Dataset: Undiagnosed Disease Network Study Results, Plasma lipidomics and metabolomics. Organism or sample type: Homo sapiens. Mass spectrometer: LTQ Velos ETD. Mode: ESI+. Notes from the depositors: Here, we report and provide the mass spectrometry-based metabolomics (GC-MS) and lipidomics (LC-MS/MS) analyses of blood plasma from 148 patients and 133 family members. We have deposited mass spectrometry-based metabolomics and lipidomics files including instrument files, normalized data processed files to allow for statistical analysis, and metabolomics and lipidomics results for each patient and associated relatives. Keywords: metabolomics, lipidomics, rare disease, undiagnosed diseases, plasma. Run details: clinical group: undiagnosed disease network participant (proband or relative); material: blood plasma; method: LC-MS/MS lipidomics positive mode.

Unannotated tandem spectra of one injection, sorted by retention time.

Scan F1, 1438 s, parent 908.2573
147.0657 25
149.0449 69
207.0323 19
221.0845 97
222.0849 22
223.0809 18
225.0431 49
226.0438 10
239.0951 29
266.9990 18
281.0514 65
282.0519 20
283.0486 20
285.0100 34
286.0093 10
287.0066 10
299.0618 43
300.0627 15
301.0591 12
341.0177 80
342.0181 39
343.0159 45
355.0703 100
356.0708 49
357.0677 52
359.0288 56
360.0294 29
361.0261 31
400.9843 17
402.9825 15
415.0374 17
416.0391 9
417.0349 16
429.0888 27
430.0891 16
431.0877 23

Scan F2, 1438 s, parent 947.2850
111.8425 17
128.9143 19
151.8749 19
174.9140 18
176.0590 20
184.0729 100
196.8051 16
208.8382 17
245.2988 19
248.9278 22
268.8450 15
636.8699 19
637.0663 18
718.1387 21
829.1707 19

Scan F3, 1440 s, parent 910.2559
147.0661 23
149.0448 86
151.0411 24
207.0324 17
221.0843 100
222.0850 42
223.0803 44
225.0427 47
226.0427 17
227.0401 21
239.0950 21
281.0508 57
282.0518 30
283.0481 40
285.0094 25
286.0089 16
287.0067 22
299.0614 32
300.0618 21
301.0589 26
341.0176 55
342.0180 46
343.0153 69
344.0156 29
355.0694 57
356.0709 45
357.0678 81
358.0672 30
359.0301 38
360.0285 33
361.0256 53
362.0265 16
402.9812 20
417.0332 19
429.0875 14
431.0854 26

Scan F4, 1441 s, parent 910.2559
266.9481 4
268.0132 3
268.9512 5
269.8518 3
270.8719 2
280.9893 6
281.9674 6
283.0023 6
284.9435 4
287.0056 2
326.9879 3
340.9099 15
342.0043 12
342.9087 25
343.9600 7
345.0311 6
354.9987 25
355.9854 23
356.9630 44
357.9861 16
359.0015 9
359.9473 3
361.0197 2
416.9775 2
429.0309 36
429.9802 42
430.9778 100
431.9676 44
432.9653 36
504.0991 3
504.9734 5
506.0679 4
825.6085 6
850.5646 3
891.6127 2
892.9233 9

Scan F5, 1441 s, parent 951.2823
331.9380 19
420.0373 15
478.3359 52
479.4600 48
548.4917 54
549.4169 20
622.0254 20
652.4680 14
669.7591 11
700.6884 11
742.2690 12
768.9413 12
782.5270 11
789.6982 13
794.5098 15
807.4720 20
811.9583 12
821.0338 43
837.7861 72
848.7003 20
854.7321 17
863.7886 18
865.8959 30
872.7193 18
873.8577 19
888.3977 21
890.5563 44
891.6498 39
892.5549 43
893.3813 33
911.5306 20
912.7396 16
915.7053 26
932.6128 100
933.7033 46
947.7253 11

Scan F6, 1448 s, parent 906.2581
124.9999 2
142.0315 1
147.0654 12
149.0448 48
166.2071 2
167.0556 5
184.0732 74
185.0772 7
207.0324 12
209.0114 4
221.0843 73
223.0644 2
225.0428 36
239.0949 23
266.9989 15
281.0510 51
285.0096 26
295.1030 5
299.0612 37
324.9879 3
326.9674 6
341.0173 82
342.9951 1
344.9763 7
355.0697 100
359.0285 59
395.3013 1
400.9846 19
415.0371 20
418.9943 7
429.0884 26
475.0048 5
489.0565 3
534.9671 2
571.8528 1
790.2245 2

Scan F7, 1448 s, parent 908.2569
147.0656 23
149.0448 82
150.0440 9
184.0736 21
207.0334 21
221.0844 100
222.0858 19
223.0803 18
225.0426 46
226.0436 9
239.0944 26
266.9965 13
281.0510 49
282.0509 14
283.0484 23
285.0092 33
286.0095 9
299.0612 40
300.0621 14
301.0584 12
341.0177 78
342.0180 25
343.0151 38
355.0701 89
356.0706 39
357.0674 44
359.0284 45
360.0279 18
361.0251 31
400.9869 19
402.9832 8
415.0380 14
417.0314 18
429.0872 24
430.0870 13
431.0848 19

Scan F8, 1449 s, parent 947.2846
286.9736 13
398.1163 16
409.6564 13
410.9468 12
419.2620 20
459.4405 22
675.5389 11
689.5090 13
702.5032 13
709.3441 16
734.4741 14
736.3150 20
757.5730 14
797.7543 18
811.5312 21
814.7612 18
816.5903 12
822.4597 18
827.5909 26
834.6722 19
838.6743 30
864.6306 16
873.9124 13
886.7534 46
887.4934 25
888.5131 25
889.6245 15
893.6725 17
901.1536 12
911.7897 54
915.5889 16
924.6063 13
928.6006 43
929.6404 100
930.6099 26
938.5130 11

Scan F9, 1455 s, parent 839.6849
146.9818 6
616.6279 1
634.6411 2
654.6152 7
655.6194 23
656.6225 69
778.6075 1
779.6118 22
780.6146 100
839.6894 26

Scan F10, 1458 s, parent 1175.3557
94.0633 6
95.8590 5
123.8941 6
197.7766 6
207.0680 8
223.0642 11
225.0459 6
237.0793 100
238.0797 18
271.0745 6
281.0564 6
289.1415 6
406.7003 7
478.3057 6
565.0139 6
658.2666 6
847.3521 8
942.9278 7
1007.8065 6
1112.3337 6
1171.5444 6

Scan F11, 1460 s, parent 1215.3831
267.1250 31
419.2602 24
638.4138 17
685.3950 41
772.5915 18
778.6470 17
779.6807 30
808.7508 33
823.7635 34
837.6430 41
838.7832 37
866.7191 16
871.0467 40
873.8443 16
898.6531 19
968.9656 21
980.9082 25
1001.2651 26
1048.0187 18
1068.5127 23
1082.8583 18
1084.6923 16
1098.7458 33
1130.1653 49
1131.1974 21
1155.0784 50
1155.7009 35
1156.4965 24
1157.2194 15
1177.7878 26
1178.6102 39
1180.7389 32
1185.0247 18
1192.3760 22
1196.9060 43
1197.7170 100

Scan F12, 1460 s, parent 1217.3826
521.4182 17
655.5493 34
802.8855 43
803.9957 52
832.6317 27
837.2954 48
838.8090 32
839.7228 40
932.6348 52
1102.6938 18
1164.9778 32
1174.9280 35
1177.1909 47
1179.4259 34
1198.6149 85
1199.8298 100
1204.5859 20

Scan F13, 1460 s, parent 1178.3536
758.9153 1
829.8211 1
831.2082 1
905.3043 2
906.2637 6
907.2231 6
1115.0243 1
1118.8846 1
1119.7860 2
1127.4821 5
1128.5792 26
1129.2954 100
1129.9596 2
1159.9922 2

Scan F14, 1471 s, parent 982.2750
147.0654 33
149.0448 71
151.0420 13
207.0321 21
221.0845 100
222.0859 19
223.0805 18
225.0430 62
227.0382 11
239.0948 28
266.9984 13
281.0511 97
282.0514 28
283.0493 22
285.0104 25
299.0618 59
300.0620 19
301.0587 19
326.9644 12
341.0176 76
342.0188 28
343.0154 33
344.9744 12
355.0701 62
356.0704 34
357.0685 29
359.0291 52
360.0285 21
361.0257 25
400.9862 16
415.0357 32
416.0388 18
417.0347 23
429.0886 13
430.0870 10
431.0883 13

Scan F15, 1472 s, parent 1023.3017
438.2439 60
463.5461 19
512.4397 26
613.6365 10
645.7150 21
677.3307 16
681.6626 21
710.0983 16
740.5466 57
797.0607 28
824.0376 7
824.6595 32
831.7333 22
853.7756 17
860.7145 29
935.4039 5
936.0507 13
938.7064 100
944.8966 11
949.9037 67
961.8830 7
963.8211 33
965.8845 8
975.3926 61
976.4464 91
987.9901 66
988.9778 9
994.9636 37
1004.9393 54
1006.1037 50

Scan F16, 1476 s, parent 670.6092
652.5446 100

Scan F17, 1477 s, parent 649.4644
169.1205 2
188.9268 2
278.2950 2
282.1013 1
292.2039 3
303.1871 1
330.2331 2
331.2023 2
347.1316 4
348.2150 8
349.1831 2
368.2614 1
371.1371 2
385.1597 4
386.2430 18
387.2344 11
441.1478 20
442.2270 99
443.2094 100
444.2179 3
475.2476 2
481.3907 2
536.3309 4
537.4196 3
561.1888 3
571.4614 2
589.4099 7
592.3271 12
593.2966 73
594.2284 6
601.4961 2
603.4008 2
613.4882 7
619.6096 2
631.4651 68
632.3824 5

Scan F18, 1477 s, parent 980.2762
147.0653 19
149.0110 3
149.0448 62
167.0553 6
195.0154 3
207.0325 16
221.0844 84
223.0638 3
225.0429 52
239.0947 28
239.7859 2
266.9991 14
281.0511 100
285.0096 29
295.1035 5
299.0616 55
326.9653 14
341.0175 81
344.9757 15
355.0698 73
359.0286 60
400.9843 12
415.0363 45
418.9988 5
425.3342 3
429.0888 20
475.0002 4
489.0572 4
597.3541 2
606.6799 2
626.9823 2
786.1927 3
849.6918 3
958.2325 3
965.5103 3
970.5757 3

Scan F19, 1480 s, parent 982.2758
99.1234 9
147.0656 22
149.0448 90
167.0788 10
205.1255 10
221.0845 98
222.0865 24
225.0429 48
229.0085 10
239.0961 30
244.9732 10
281.0513 100
282.0514 30
283.0480 25
285.0092 32
299.0620 67
300.0633 18
301.0604 20
341.0172 83
342.0197 28
343.0181 18
355.0696 53
356.0683 28
357.0672 30
359.0291 44
360.0315 21
361.0268 27
397.7394 12
415.0358 36
417.0276 14
476.7133 10
570.3600 19
612.2815 12
906.5191 10
924.0330 10

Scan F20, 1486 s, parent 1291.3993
483.2053 10
643.2846 20
825.3492 9
837.4915 14
895.6849 35
924.6070 27
930.6070 16
938.7243 14
943.6365 12
956.5230 25
960.8457 36
991.4390 9
1049.8770 12
1074.0519 25
1151.8334 12
1153.6788 9
1155.6235 11
1160.0316 25
1161.6460 19
1168.7437 10
1203.0756 11
1217.8140 30
1227.9541 13
1231.0774 100
1231.9618 22
1232.8018 9
1233.7711 28
1234.8519 25
1236.8811 15
1238.0480 16
1241.6411 45
1242.7844 17
1255.7947 23
1260.8749 20
1273.2465 51
1275.0604 16

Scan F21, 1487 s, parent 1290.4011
504.2351 23
705.5374 10
749.5556 8
774.5624 29
790.6159 27
869.5805 26
905.7600 11
910.4125 14
935.7836 22
941.6216 8
955.7080 32
978.8652 28
1072.1833 14
1098.0566 29
1118.3826 14
1142.2968 15
1154.8916 19
1171.9032 15
1172.9136 23
1200.5638 48
1202.1469 18
1202.8983 21
1205.7906 72
1218.0757 24
1227.8795 15
1229.5791 34
1230.8953 75
1231.9636 11
1233.1207 19
1236.8140 26
1252.0746 32
1254.6411 100
1258.7622 38
1271.9161 98
1272.8022 12
1273.7379 10

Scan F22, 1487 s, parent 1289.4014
541.0974 15
545.4927 16
551.2646 12
573.5884 20
715.3896 15
795.7783 20
809.8268 15
888.7380 28
899.3496 24
968.7210 14
969.6791 27
983.4283 15
1008.7026 17
1024.9514 21
1061.3525 19
1107.2738 17
1129.9034 11
1141.0037 12
1155.0271 13
1157.5953 14
1175.2563 15
1185.9534 12
1193.8157 13
1204.8408 41
1228.9210 16
1229.7565 22
1237.7245 20
1238.8378 62
1239.6953 26
1246.0768 37
1248.2629 14
1254.2841 10
1256.7003 21
1270.6877 100
1271.4250 22
1272.0514 11

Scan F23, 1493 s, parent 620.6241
250.1936 11
251.2054 11
252.2050 4
253.2396 2
264.2355 52
265.2236 57
266.2275 15
268.2525 1
269.3125 1
282.2380 7
283.2270 8
284.2427 2
354.3285 4
355.3370 6
356.3371 1
369.3428 1
589.4979 15
590.5536 11
601.5859 100
602.5681 81

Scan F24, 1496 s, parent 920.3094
146.9817 2
147.0655 16
149.0449 46
167.0554 6
184.0730 4
207.0324 23
209.0116 5
221.0844 100
225.0429 67
227.0232 2
239.0950 31
266.9982 2
281.0511 40
283.0305 1
285.0095 3
295.1031 17
299.0616 27
313.1140 1
319.2228 1
323.2250 1
341.0190 3
355.0699 12
359.0275 2
369.1218 5
415.0387 1
637.4791 5
638.4871 1
639.4962 3
737.6521 1
859.5425 1
902.5392 1

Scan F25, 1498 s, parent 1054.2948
147.0654 22
149.0448 83
150.0435 9
167.0551 6
207.0322 17
209.0129 6
221.0844 100
222.0852 23
225.0429 64
226.0420 10
239.0956 27
240.0969 7
265.0177 4
266.9988 26
267.9991 8
281.0511 100
282.0516 31
285.0093 45
286.0094 11
299.0615 67
300.0624 22
326.9672 15
341.0179 59
342.0184 26
344.9753 18
345.9769 8
355.0699 95
356.0710 45
359.0287 44
360.0286 20
400.9839 16
401.9861 11
415.0367 34
416.0371 21
429.0876 12
430.0942 7

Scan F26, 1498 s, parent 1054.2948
136.1116 1
147.0655 18
149.0448 63
167.0556 6
207.0323 17
209.0117 5
214.9554 1
221.0842 84
225.0428 51
227.7840 1
239.0951 27
265.0190 3
266.9987 19
268.9794 3
281.0510 84
283.0308 4
285.0096 33
295.1035 4
299.0615 54
324.9862 4
326.9661 12
341.0175 65
342.9940 2
344.9761 17
355.0698 100
359.0284 44
400.9841 22
415.0368 35
418.9948 5
429.0873 12
447.6552 1
460.9511 4
475.0029 6
489.0569 2
507.1888 1
655.9027 1

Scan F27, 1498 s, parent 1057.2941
147.0656 24
149.0448 96
150.0433 11
207.0328 19
221.0844 100
222.0848 31
223.0810 19
225.0429 55
226.0439 16
239.0949 28
267.0000 16
281.0510 98
282.0516 40
283.0483 29
285.0096 33
286.0116 15
299.0618 59
300.0623 28
301.0593 19
326.9631 11
341.0173 51
342.0184 35
343.0157 30
344.9756 12
355.0699 80
356.0698 52
357.0677 50
358.0671 17
359.0288 38
360.0288 28
361.0260 21
400.9840 12
401.9828 13
415.0369 21
416.0386 21
417.0336 15

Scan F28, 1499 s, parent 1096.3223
306.1806 33
429.3516 42
546.9865 13
620.7007 10
657.9299 15
726.8749 28
739.5275 38
749.4449 22
750.6614 52
751.4672 32
821.7386 31
822.7646 38
823.8063 26
855.7722 15
883.0872 23
903.8288 62
934.3277 10
951.1517 29
963.7325 84
965.6094 41
980.3007 33
997.9409 22
1011.9611 23
1022.1510 36
1028.0951 37
1034.2992 34
1035.9409 100
1037.1232 12
1040.2100 40
1045.7306 23
1060.1976 26
1065.4718 22
1067.8092 38
1077.8256 80
1078.6407 96
1079.3945 35

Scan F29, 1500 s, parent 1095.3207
347.2968 10
369.2918 7
464.3584 6
627.8322 8
734.8431 8
750.6696 8
785.6374 17
786.6510 8
787.9175 19
812.3872 9
813.5011 13
814.5411 9
827.3572 17
849.8525 18
909.8057 21
925.4590 18
935.4661 8
942.8843 15
959.7988 7
964.8561 8
977.3502 16
1007.0646 17
1013.6717 28
1020.7103 10
1023.1461 15
1033.1063 13
1034.9065 20
1035.7515 42
1048.7614 23
1049.7444 7
1050.9393 7
1054.2225 26
1074.4906 8
1075.8267 98
1077.2280 100
1077.9849 37

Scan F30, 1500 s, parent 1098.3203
253.1016 8
650.7775 11
736.3298 14
763.9419 9
784.9185 7
829.8657 8
831.3621 8
841.4518 9
895.8699 9
909.8248 15
914.7928 9
921.7845 18
924.9757 13
927.8341 25
935.9130 24
936.7509 9
955.3804 16
965.9763 8
978.0320 8
983.8126 24
995.2308 40
1008.0360 9
1010.7936 14
1013.7410 19
1020.8752 8
1022.9479 17
1037.0586 8
1038.1102 38
1039.0168 30
1039.9756 52
1056.8007 8
1074.9607 16
1075.8656 17
1077.6030 25
1079.8887 57
1080.9969 100

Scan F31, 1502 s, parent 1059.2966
147.0655 37
149.0447 100
150.0438 25
151.0415 36
221.0842 95
222.0852 48
223.0810 54
225.0426 61
226.0431 25
227.0394 24
239.0952 34
266.9982 20
281.0512 77
282.0513 58
283.0488 59
284.0507 25
285.0088 32
286.0096 23
287.0070 32
299.0623 46
300.0629 38
301.0598 45
341.0172 46
342.0177 43
343.0157 57
344.0160 33
355.0703 61
356.0700 62
357.0680 90
358.0684 49
359.0300 31
360.0284 31
361.0263 40
362.0264 21
417.0326 25
418.0345 25

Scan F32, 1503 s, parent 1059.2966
251.0112 8
266.9828 12
268.0223 8
268.9139 20
281.0861 43
281.9677 26
282.9808 35
284.0236 17
284.9800 14
326.9359 12
327.9421 7
340.9600 9
341.9421 11
342.9799 17
343.9785 14
355.0071 70
356.0159 69
356.9896 100
358.0123 54
359.0463 27
359.9546 9
428.9933 26
429.9735 31
431.0205 50
432.0178 31
433.0237 20
503.0905 13
504.0585 24
505.0347 38
506.0712 32
507.0653 16
508.0331 10
579.0461 7
999.1702 11
1000.6929 8
1042.1617 15

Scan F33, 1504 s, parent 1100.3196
237.0883 20
303.2986 25
689.7785 17
731.5147 21
742.5620 17
764.4781 20
780.7487 17
801.0230 16
816.3539 20
853.0639 28
853.8417 28
867.5027 19
870.8771 19
881.7039 55
895.8730 17
938.9559 37
1003.7595 28
1014.8912 21
1026.0515 28
1026.9520 19
1036.6266 19
1039.4951 27
1040.1199 51
1040.8738 38
1041.8358 100
1051.2080 24
1054.0574 32
1055.7379 32
1065.0234 47
1065.8368 27
1074.8099 27
1079.7079 21
1082.0559 67
1082.9277 77
1084.2799 24
1091.1863 44

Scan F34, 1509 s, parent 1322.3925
355.1657 1
533.1856 1
681.2980 3
755.1443 2
829.2655 4
903.2123 2
977.2355 6
1050.2582 1
1051.2391 13
1259.1376 2
1262.0990 1
1271.3636 4
1272.6881 34
1273.3080 100
1303.9263 2
1304.9771 2

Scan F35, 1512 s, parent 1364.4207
297.2955 10
545.3109 15
584.1053 10
620.5879 10
682.6024 9
819.4585 9
937.5337 11
938.7809 22
965.6234 9
967.8588 11
982.8269 11
1081.9011 14
1136.3043 13
1170.1047 10
1186.0946 12
1205.9758 10
1213.2278 13
1225.1696 12
1242.9613 10
1251.3315 8
1262.1958 11
1264.1075 9
1273.7056 12
1290.0980 23
1301.7090 13
1303.8641 34
1304.8502 10
1305.7590 8
1310.4849 9
1316.0588 8
1328.6489 8
1330.2974 9
1333.1509 8
1345.3110 12
1346.0212 100
1346.8969 44

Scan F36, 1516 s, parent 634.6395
252.2315 1
253.2453 1
264.2226 37
265.2119 48
266.2151 20
282.2067 5
283.2271 5
284.2094 2
368.3145 3
369.4238 4
370.3558 2
603.6052 3
604.5743 16
614.7700 3
615.7236 22
616.5749 100
617.3605 1

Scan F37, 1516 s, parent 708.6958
189.1804 5
227.2353 4
239.1039 5
264.3322 4
341.2170 10
341.9995 5
409.3307 11
411.3792 21
416.8432 4
425.1966 4
451.3052 4
483.0157 4
495.4688 6
520.4769 7
546.6354 5
561.4454 5
575.4135 9
579.7300 5
582.3575 9
603.4888 8
623.4534 6
632.6844 90
634.4700 9
637.7303 7
645.7460 5
648.2894 17
649.4474 14
650.6984 100
652.6858 5
662.6288 16
666.7587 6
672.4693 9
673.5647 9
690.3900 86
691.4755 57
700.0044 16

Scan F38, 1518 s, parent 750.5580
191.1063 2
207.9246 2
252.2682 3
264.2686 43
265.2738 3
282.2803 5
284.7213 2
351.1748 2
361.2736 4
432.3517 62
433.3543 100
434.3571 21
450.3628 8
451.3649 15
452.3674 3
469.3690 3
492.3717 5
493.3753 11
494.3783 4
605.3696 2
626.5771 3
641.5743 8
694.8991 2
713.5969 3
731.6051 3
732.6888 2

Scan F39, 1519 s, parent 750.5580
264.1798 8
361.2259 4
364.1149 5
387.1960 3
390.1328 11
408.3502 2
432.2517 70
433.2379 100
434.2299 23
450.2773 2
451.2810 4
469.2849 4
493.2141 2
494.3685 2
614.5144 9
626.5424 5
632.5312 27
633.5077 4
634.5568 4
663.5478 5
665.4010 2
670.5890 7
671.5125 23
672.6699 11
689.7615 3
690.5099 6
692.3217 5
704.3365 2
714.5171 4
715.5377 9
717.5192 4
718.5704 3
731.6132 20
732.5077 32
733.4763 7
740.7007 2

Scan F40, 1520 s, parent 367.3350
95.0222 15
105.0347 16
109.0409 16
111.0415 21
130.9450 21
133.0210 69
145.0276 100
147.0413 76
148.9883 18
159.0456 99
161.0637 32
173.0805 49
175.1092 17
187.1078 32
193.1195 20
199.1128 26
201.0970 31
213.0952 34
219.1280 57
227.1513 35
233.2458 27
241.1696 76
247.1862 25
255.2056 65
257.1801 16
259.1725 26
269.1872 19
271.1969 24
273.3189 28
283.2613 21
285.2250 18
287.2685 17
297.2442 16
301.2821 23
311.3181 31
349.2103 30
